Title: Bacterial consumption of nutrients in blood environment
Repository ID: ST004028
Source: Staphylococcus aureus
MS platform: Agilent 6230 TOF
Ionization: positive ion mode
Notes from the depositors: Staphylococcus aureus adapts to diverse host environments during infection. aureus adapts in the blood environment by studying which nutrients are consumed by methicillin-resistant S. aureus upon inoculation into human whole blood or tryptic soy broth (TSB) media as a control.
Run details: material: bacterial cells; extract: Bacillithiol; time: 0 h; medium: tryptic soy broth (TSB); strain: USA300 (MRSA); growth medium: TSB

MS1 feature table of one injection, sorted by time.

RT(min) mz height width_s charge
20.03 68.020 7.7e3 276 -
20.03 412.969 7.6e3 6 -
20.04 323.158 1.1e4 6 -
20.06 276.087 1.2e4 8 -
20.06 216.080 9.2e3 5 -
20.06 147.000 8.8e3 7 -
20.08 127.069 3.4e4 45 -
20.08 187.005 1.1e4 11 -
20.08 276.991 9.7e3 69 -
20.08 104.060 9.5e3 28 -
20.08 185.592 9.0e3 13 -
20.09 171.086 2.1e4 25 -
20.09 270.117 1.5e4 58 -
20.09 224.100 1.2e4 124 -
20.09 305.117 1.1e4 55 -
20.09 325.165 8.8e3 13 -
20.09 151.126 8.4e3 12 -
20.09 199.126 8.3e3 17 -
20.11 302.972 1.4e4 28 -
20.11 189.061 8.8e3 11 -
20.11 316.978 8.5e3 19 -
20.13 80.046 3.1e4 19 -
20.13 223.105 2.2e4 13 -
20.13 297.160 1.5e4 15 -
20.13 273.164 7.9e3 85 -
20.13 361.986 7.5e3 10 -
20.14 241.096 3.6e4 6 -
20.14 303.094 1.4e4 479 -
20.14 277.123 1.1e4 9 -
20.16 196.095 1.4e4 19 -
20.16 315.028 1.4e4 137 -
20.16 232.151 9.9e3 13 -
20.16 175.032 9.9e3 24 -
20.19 134.084 2.5e4 47 -
20.19 233.073 2.0e4 14 -
20.19 362.978 9.1e3 75 -
20.21 248.084 1.5e4 12 -
20.21 273.081 1.1e4 13 -
20.23 279.126 1.6e4 15 -
20.23 212.104 9.9e3 23 -
20.23 345.013 7.9e3 35 -
20.24 149.117 2.7e4 7 -
20.24 172.084 1.2e4 18 -
20.24 145.007 7.8e3 105 -
20.26 192.069 1.3e4 22 -
20.26 185.591 8.7e3 15 -
20.28 263.092 2.4e4 322 -
20.29 232.103 1.6e4 17 -
20.31 76.037 2.0e4 107 -
20.31 232.151 9.9e3 10 -
20.33 213.110 1.8e4 23 -
20.33 115.082 1.3e4 12 -
20.33 280.158 1.2e4 25 -
20.33 219.102 7.7e3 11 -
20.34 223.103 2.4e4 85 -
20.34 292.145 7.1e3 19 -
20.36 293.136 2.8e4 66 -
20.36 252.990 9.3e3 20 -
20.36 319.139 8.3e3 27 -
20.36 159.079 7.0e3 6 -
20.37 314.001 1.4e4 24 -
20.37 254.113 9.7e3 35 -
20.37 212.107 9.3e3 11 -
20.39 127.069 3.4e4 13 -
20.39 322.184 2.0e4 24 -
20.39 325.161 1.0e4 179 -
20.41 273.087 1.1e4 7 -
20.41 219.138 9.0e3 43 -
20.41 490.226 7.5e3 37 -
20.42 132.083 2.4e4 43 -
20.42 170.074 1.6e4 55 -
20.42 369.064 8.1e3 108 -
20.44 154.073 7.8e3 78 -
20.46 327.150 1.6e4 180 -
20.46 159.003 1.6e4 33 -
20.46 297.161 1.4e4 14 -
20.46 277.127 1.3e4 4 -
20.46 151.127 8.3e3 7 -
20.46 126.567 7.1e3 31 -
20.47 80.046 3.3e4 6 -
20.47 171.089 2.0e4 6 -
20.47 262.085 1.7e4 65 -
20.49 248.086 1.5e4 28 -
20.49 250.177 7.2e3 33 -
20.51 132.081 2.3e4 9 -
20.51 142.067 1.1e4 11 -
20.51 189.061 9.4e3 39 -
20.51 399.245 8.4e3 53 -
20.52 200.053 1.4e4 23 -
20.52 337.053 1.3e4 67 -
20.52 104.061 1.0e4 139 -
20.52 316.977 8.8e3 42 -
20.54 362.978 9.2e3 34 -
20.54 256.116 7.2e3 8 -
20.56 322.190 2.1e4 51 -
20.56 285.115 1.5e4 12 -
20.56 302.970 1.2e4 10 -
20.56 252.987 1.1e4 32 -
20.56 302.130 7.9e3 107 -
20.56 204.545 7.5e3 101 -
